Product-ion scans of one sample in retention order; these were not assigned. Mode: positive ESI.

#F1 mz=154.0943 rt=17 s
large (>10%): 95.0603 109.0783 110.0345 135.0291 136.0135
small (<10%): 68.0492 81.0072 82.0405 83.0608 109.0516 110.0587 110.0830 111.0387 112.0869

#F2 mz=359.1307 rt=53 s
large (>10%): 83.0849 181.0898 195.0403
small (<10%): 84.0824 123.0833 127.0399 154.0290 170.0229 209.0351 275.0127

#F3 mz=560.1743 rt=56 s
large (>10%): 122.0928 188.0702 202.0512 203.0555 220.0603 224.0326
small (<10%): 119.9724 197.0679 197.0906 205.0972 293.0658 381.1074

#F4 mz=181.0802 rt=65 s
large (>10%): 123.0788 124.0499
small (<10%): 96.0553

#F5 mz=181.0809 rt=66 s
large (>10%): 96.0567 123.0808 124.0503
small (<10%): 91.0536 95.0849 97.9672 124.0838 125.0504 142.0623

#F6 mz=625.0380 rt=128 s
large (>10%): 540.0059 622.0289 623.0313
small (<10%): 477.9890

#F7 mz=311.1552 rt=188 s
large (>10%): 112.0413 193.0974 211.1066 311.1593
small (<10%): 101.0607 111.0557 123.0795 153.0594 175.0878 181.0834 251.1268 293.1500 309.1307 309.1674

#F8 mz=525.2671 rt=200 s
large (>10%): 209.0781 251.1251 265.1012 267.1198 375.1755 376.1836 393.1879 394.1917 525.2663
small (<10%): 213.1243 281.1331 295.1202 323.1435 357.1632

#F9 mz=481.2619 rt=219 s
large (>10%): 136.0770 249.0880 320.1580 481.2621
small (<10%): 110.0705 120.0780 129.1018 155.0655 209.0947 239.1236 250.1154 263.1183 295.1144 337.1851

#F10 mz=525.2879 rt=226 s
large (>10%): 120.0799 267.1200 525.2886
small (<10%): 209.0749 227.1301 253.1368 265.1071 269.1363 279.1236 295.1226 373.1577 391.1712 522.2327 523.2477

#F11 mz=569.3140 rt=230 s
large (>10%): 569.3138
small (<10%): 185.1639 197.0794 209.0781 213.1583 231.0949 237.1089 245.1148 255.1231 267.1207 279.1174 313.1539 327.1461 329.1580

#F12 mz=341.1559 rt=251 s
large (>10%): 123.0428 136.0755 164.0395 164.0702 165.0713 182.0780 183.0621 209.0791 225.0712 323.1177
small (<10%): 123.0788 163.0328 267.1227 339.1776

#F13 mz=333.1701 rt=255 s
large (>10%): 130.0649 143.0844 155.0837 180.0836 183.1137 187.1103 194.1096 207.0916 208.0919 211.1118 237.1261 255.1372 257.1129
small (<10%): 331.2073

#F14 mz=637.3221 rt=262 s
large (>10%): 343.1656 344.1729 345.1757 469.2572 512.2389 637.3231
small (<10%): 470.2609 513.2412

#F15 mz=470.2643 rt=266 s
large (>10%): 166.0860 180.1024 285.1617 344.1729 345.1804 346.1855 470.2653
small (<10%): 110.0696 126.0914 156.0780 178.0854 182.0923 209.0781 267.1222

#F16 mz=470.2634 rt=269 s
large (>10%): 345.1810 346.1837 470.2655
small (<10%): 126.0909 166.0869 180.1010 285.1590 344.1750 347.1861

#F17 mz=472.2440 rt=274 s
large (>10%): 168.1014 180.1016 181.1049 303.1704 345.1463 347.1620
small (<10%): 123.0408 124.0752 168.0666 209.0795 346.1486

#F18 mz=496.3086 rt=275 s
large (>10%): 184.0734 398.3422 399.3449
small (<10%): 400.3477 475.3604

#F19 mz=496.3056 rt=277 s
large (>10%): 184.0725 398.3420 399.3446 416.3521 417.3554
small (<10%): 124.9976 137.0559 180.1033 202.0822 400.3527 418.3618 475.3605 494.2298

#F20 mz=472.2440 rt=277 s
large (>10%): 180.1017 181.1054 303.1698 345.1440 347.1609
small (<10%): 123.0414 124.0744 168.0655 168.1020 209.0777 348.1641

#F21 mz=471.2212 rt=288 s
large (>10%): 123.0416 137.0567 181.0815 193.0823 209.0779 210.0782 253.0977 345.1460 346.1493
small (<10%): 180.1008 207.0970 255.1197 267.1183 327.1367

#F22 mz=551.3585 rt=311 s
large (>10%): 299.1764 300.1826 301.1907 302.1936 426.2755 427.2789 549.3427 551.3579
small (<10%): 424.2584 425.2674 428.2810

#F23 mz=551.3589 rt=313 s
large (>10%): 123.0416 299.1755 300.1833 301.1903 302.1996 425.2636 426.2736 427.2769 549.3418 551.3583
small (<10%): 137.0572 166.0860 197.0780 251.1252

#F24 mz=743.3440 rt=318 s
large (>10%): 180.1016 192.0803 207.0912 208.0934 235.0971 377.1339 385.1792 393.1489 421.1563 439.1655 441.1613
small (<10%): 123.0419 422.1581 440.1642

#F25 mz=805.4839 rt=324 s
large (>10%): 123.0405 148.1119 180.1012 181.0836 181.1048 197.0780 209.0767 209.1286 305.1842 388.2209 459.2243 501.3054 513.3071 514.3122

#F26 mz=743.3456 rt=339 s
large (>10%): 180.1023 181.1051 197.0784 207.0920 209.0779 223.0915 235.1000 267.1196 377.1267 385.1761 414.1884 421.1537 439.1647
small (<10%): 441.1627

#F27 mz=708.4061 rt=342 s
large (>10%): 466.2098 708.4083
small (<10%): 123.0417 146.0597 195.0965 197.0782 198.1863 285.1360 310.1758 321.1558 438.2151 467.2026 705.4058 706.3892

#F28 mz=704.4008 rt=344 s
large (>10%): 97.0638 123.0416 137.0563 146.0594 181.0818 183.0627 197.0789 209.0817 286.1545 293.1505 310.1749 395.2320 455.2279 704.4012

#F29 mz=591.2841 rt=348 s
large (>10%): 123.0411 146.0596 180.1017 180.1376 203.0803 208.1319 236.1076 265.0848 282.1108 303.1696 327.1331 345.1812 470.2653
small (<10%): 118.0645

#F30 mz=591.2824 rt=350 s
large (>10%): 146.0597 180.1016 303.1691 470.2652
small (<10%): 123.0435 124.0765 137.0575 203.0817 208.1329 282.1106 345.1769

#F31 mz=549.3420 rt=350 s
large (>10%): 134.0958 180.1020 181.1053 257.1658
small (<10%): 123.0803 132.0810 137.0572 197.0770 255.1180 258.1665 299.1742 305.1844

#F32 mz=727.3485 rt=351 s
large (>10%): 180.1015 181.1054 207.0927 423.1687
small (<10%): 126.0904 171.0688 192.0801 208.0962 235.0968 305.1849 377.1521 405.1591 425.1661

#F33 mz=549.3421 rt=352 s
large (>10%): 123.0786 134.0955 180.1014 181.1048 255.1482 257.1665
small (<10%): 115.0748 123.0418 139.0750 165.0858 197.0781 209.0797 211.0987 424.2605

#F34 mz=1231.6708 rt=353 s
large (>10%): 456.2152 510.2270 511.2326 635.3126 636.3156 641.3254 1231.6738
small (<10%): 349.1411 367.1538 619.3430 621.3181 633.2996 637.3171 639.3083

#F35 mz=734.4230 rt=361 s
large (>10%): 123.0424 466.2099 734.4238
small (<10%): 123.0798 137.0567 146.0599 181.0828 183.0619 197.0784 223.0968 237.1095 255.1197 403.1851 449.1849

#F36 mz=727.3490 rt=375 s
large (>10%): 180.1013 181.1044 207.0919 377.1538 405.1576 406.1631 407.1574 423.1707
small (<10%): 123.0401 235.0958 378.1578 379.1497 424.1744 437.1960

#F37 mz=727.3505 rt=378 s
large (>10%): 97.0646 123.0423 123.0785 137.0567 180.1020 181.0835 192.0826 197.0776 207.0914 311.1427 377.1566 405.1613 406.1624 437.1911

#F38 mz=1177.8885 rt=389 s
large (>10%): 357.2791 358.2821 375.2895 785.5922
small (<10%): 339.2687 376.2920 786.5957

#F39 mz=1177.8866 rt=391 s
large (>10%): 357.2791 358.2811 375.2885 785.5941
small (<10%): 97.0645 123.0788 137.0568 197.0785 277.1460 300.2913 339.2675 376.2882 622.0289 786.5932

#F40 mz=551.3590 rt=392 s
large (>10%): 136.1113 180.1018 259.1826
small (<10%): 121.1016 123.0400 123.0799 124.0756 137.0568 181.1059 193.0845 197.0782 260.1851 305.1903 426.2776

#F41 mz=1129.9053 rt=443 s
large (>10%): 341.2851 359.2953 360.2986
small (<10%): 323.2734

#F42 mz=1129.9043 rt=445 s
large (>10%): 341.2849 359.2954 360.2986
small (<10%): 323.2741

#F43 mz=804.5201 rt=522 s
large (>10%): 181.0846 804.5150
small (<10%): 123.0420 123.0800 133.0871 137.0581 195.1006 197.0766 251.1292 255.1230 329.1564 341.1611 385.1846 387.2038

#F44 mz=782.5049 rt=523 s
large (>10%): 782.5039
small (<10%): 123.0410 123.0792 137.0569 181.0842 195.1005 197.0803 230.1149 251.1264 255.1209 267.1212 271.1182 295.1508 329.1590

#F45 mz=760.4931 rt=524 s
large (>10%): 760.4894
small (<10%): 97.0645 123.0416 123.0801 133.0850 137.0571 195.1007 197.0789 209.0789 237.1118 255.1213 311.1461 385.1866 415.1948

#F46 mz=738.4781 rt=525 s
large (>10%): 738.4767
small (<10%): 89.0595 97.0658 123.0419 123.0803 133.0851 137.0558 166.0895 181.0845 195.0996 197.0777 209.0788 323.1487 329.1601

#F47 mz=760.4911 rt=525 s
large (>10%): 123.0404 197.0781 209.0790 760.4905
small (<10%): 123.0809 137.0562 181.0842 235.1336 237.1113 255.1219 267.1196 385.1852 403.1971 443.2221

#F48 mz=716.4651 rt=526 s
large (>10%): 716.4639
small (<10%): 123.0419 123.0805 133.0863 137.0566 177.1132 181.0844 193.0843 197.0804 209.0793 255.1212 329.1595 397.1841 696.5931

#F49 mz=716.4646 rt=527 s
large (>10%): 716.4644
small (<10%): 123.0412 181.0831 195.1005 197.0787 209.0798 211.0931 223.0954 237.1109 255.1203 329.1589 341.1573 385.1829 397.1859

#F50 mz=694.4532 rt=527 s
large (>10%): 694.4518
small (<10%): 123.0427 123.0780 133.0858 137.0573 181.0855 193.0849 197.0796 209.0787 235.1310 237.1125 255.1215 323.1466 329.1606

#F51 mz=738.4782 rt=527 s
large (>10%): 123.0419 137.0577 181.0840 195.0998 197.0802 209.0785 211.0930 223.0939 237.1085 255.1225 329.1594 738.4782
small (<10%): 97.0633 123.0799

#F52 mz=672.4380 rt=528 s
large (>10%): 672.4365
small (<10%): 123.0411 123.0808 137.0570 179.1051 181.0826 197.0788 209.0803 223.0956 237.1104 255.1215 329.1574 337.1606 341.1609

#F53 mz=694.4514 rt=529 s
large (>10%): 123.0423 197.0802 209.0799 694.4497
small (<10%): 123.0804 137.0565 169.0867 181.0845 195.1005 211.0923 255.1218 311.1463 329.1583 387.1958

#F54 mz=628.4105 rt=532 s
large (>10%): 123.0413 123.0799 197.0789 237.1115 255.1220 329.1582 628.4111
small (<10%): 137.0578 181.0831 195.0999 209.0781 323.1472 341.1570 625.0413

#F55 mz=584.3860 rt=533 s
large (>10%): 584.3844
small (<10%): 123.0410 123.0813 137.0580 139.0742 181.0844 195.1013 197.0767 209.0788 223.0929 267.1228 313.1642 329.1585 558.0266

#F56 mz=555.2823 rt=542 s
large (>10%): 121.0623 123.0412 123.0801 137.0571 177.0904 179.1041 181.0848 193.0843 195.0999 197.0783 209.0784 237.1124 251.1264 295.1155

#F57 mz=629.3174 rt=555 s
large (>10%): 123.0411 137.0587 181.0840 183.0646 197.0794 209.0794 237.1091 255.1203 295.1545 311.1472 323.1500 325.1622 329.1595 341.1579

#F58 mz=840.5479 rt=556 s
large (>10%): 840.5458
small (<10%): 123.0417 137.0578 181.0836 195.0999 197.0795 209.0776 211.0957 237.1115 253.1068 255.1217 267.1223 403.1958 455.2280

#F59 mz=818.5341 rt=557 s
large (>10%): 818.5333
small (<10%): 123.0413 133.0868 137.0583 181.0833 195.0994 197.0777 209.0779 211.0948 253.1424 255.1218 403.1981 415.1945 471.2252

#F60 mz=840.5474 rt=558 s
large (>10%): 123.0421 197.0797 840.5473
small (<10%): 137.0566 181.0860 211.0939 221.1157 223.0958 237.1108 251.1261 255.1216 295.1568 459.2213 469.2390

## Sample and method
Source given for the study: Homo sapiens
Mass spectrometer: maXis
Preparation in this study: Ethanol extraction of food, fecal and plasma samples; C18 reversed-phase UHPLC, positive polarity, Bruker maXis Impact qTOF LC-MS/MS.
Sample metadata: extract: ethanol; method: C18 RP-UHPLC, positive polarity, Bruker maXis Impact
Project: CIAO C18-LC-MS/MS Positive Polarity
